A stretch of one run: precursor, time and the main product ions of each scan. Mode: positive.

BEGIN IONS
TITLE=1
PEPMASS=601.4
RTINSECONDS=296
84.2 31
100.1 12
102.2 30
112.1 4
138.2 5
154.1 10
165.2 13
168.2 5
183.2 19
201.2 82
202.2 8
283.2 12
401.3 11
601.4 100
END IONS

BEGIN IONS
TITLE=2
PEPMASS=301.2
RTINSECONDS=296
84.2 41
100.1 20
102.2 66
112.1 6
132.2 4
138.2 6
143.2 6
154.1 7
165.2 8
171.2 6
184.1 7
201.2 100
202.2 11
283.2 5
END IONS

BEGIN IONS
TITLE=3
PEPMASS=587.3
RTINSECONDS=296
70.2 6
84.2 24
100.1 15
102.2 22
154.1 13
168.2 19
183.2 14
185.2 8
187.2 42
201.2 60
267.2 7
283.2 10
585.4 28
587.3 100
END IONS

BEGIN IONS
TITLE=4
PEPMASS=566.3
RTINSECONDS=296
70.2 30
86.2 7
112.2 44
115.2 31
136.1 76
144.1 71
178.1 62
206.1 10
300.2 32
303.2 4
362.2 6
522.3 83
566.3 100
END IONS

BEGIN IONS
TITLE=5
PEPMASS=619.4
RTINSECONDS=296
70.2 6
84.2 32
102.2 23
129.2 6
154.1 13
201.2 100
219.2 15
283.2 16
320.2 19
323.2 16
423.2 11
619.4 78
END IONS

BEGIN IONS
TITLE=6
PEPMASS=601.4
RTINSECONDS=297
84.2 30
100.1 12
102.2 30
112.1 4
138.2 5
154.1 10
165.2 13
168.2 5
183.2 18
201.2 80
202.2 8
283.2 12
401.3 11
601.4 100
END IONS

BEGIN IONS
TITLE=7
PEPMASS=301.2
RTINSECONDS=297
84.2 43
100.1 22
102.2 67
112.1 7
132.2 4
138.2 5
143.2 10
154.1 7
165.2 8
171.2 8
189.2 3
201.2 100
202.2 10
283.2 5
END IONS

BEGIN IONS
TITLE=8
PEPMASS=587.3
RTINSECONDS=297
84.2 27
86.2 20
100.1 21
102.2 26
154.1 13
165.2 15
168.2 37
183.2 15
185.2 22
187.2 40
201.2 70
283.2 14
585.4 63
587.3 100
END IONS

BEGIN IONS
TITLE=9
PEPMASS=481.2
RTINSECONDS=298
70.2 8
86.2 6
112.2 14
115.2 9
121.1 10
130.1 3
138.1 4
175.2 23
188.1 9
295.2 10
481.3 100
END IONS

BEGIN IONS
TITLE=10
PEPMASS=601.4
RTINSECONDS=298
84.2 30
100.1 12
102.2 30
112.1 5
138.2 5
154.1 10
165.2 14
168.2 5
183.2 19
201.2 82
202.2 8
283.2 12
401.3 12
601.4 100
END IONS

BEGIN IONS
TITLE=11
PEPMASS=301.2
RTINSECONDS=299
84.2 39
100.1 18
102.2 60
112.1 5
138.2 4
143.2 9
165.2 8
183.2 6
201.2 100
202.2 10
283.2 5
END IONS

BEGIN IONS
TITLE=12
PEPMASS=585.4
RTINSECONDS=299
70.2 6
84.2 26
86.2 27
100.1 26
102.2 26
154.1 14
168.2 46
183.2 16
185.2 31
201.2 74
267.2 16
283.2 16
385.3 12
585.4 100
END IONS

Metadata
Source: Streptomyces sp.
Preparation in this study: Culture filtrate by C18 SPE (20-100% acetonitrile steps) plus methanol extract of cell pellet, combined, dried; UHPLC-MS/MS positive mode on Bruker ImpactII Qq-TOF.
Medium: R5A
Method: positive mode LC-MS/MS
Strain: SCSIO 001680 (strain 63)
Material: culture supernatant and cell pellet extract
Time: 6 days
Project: Streptomyces sp. SCSIO 001680 associated with nudibranch
Tags: streptomyces metablom
Accession: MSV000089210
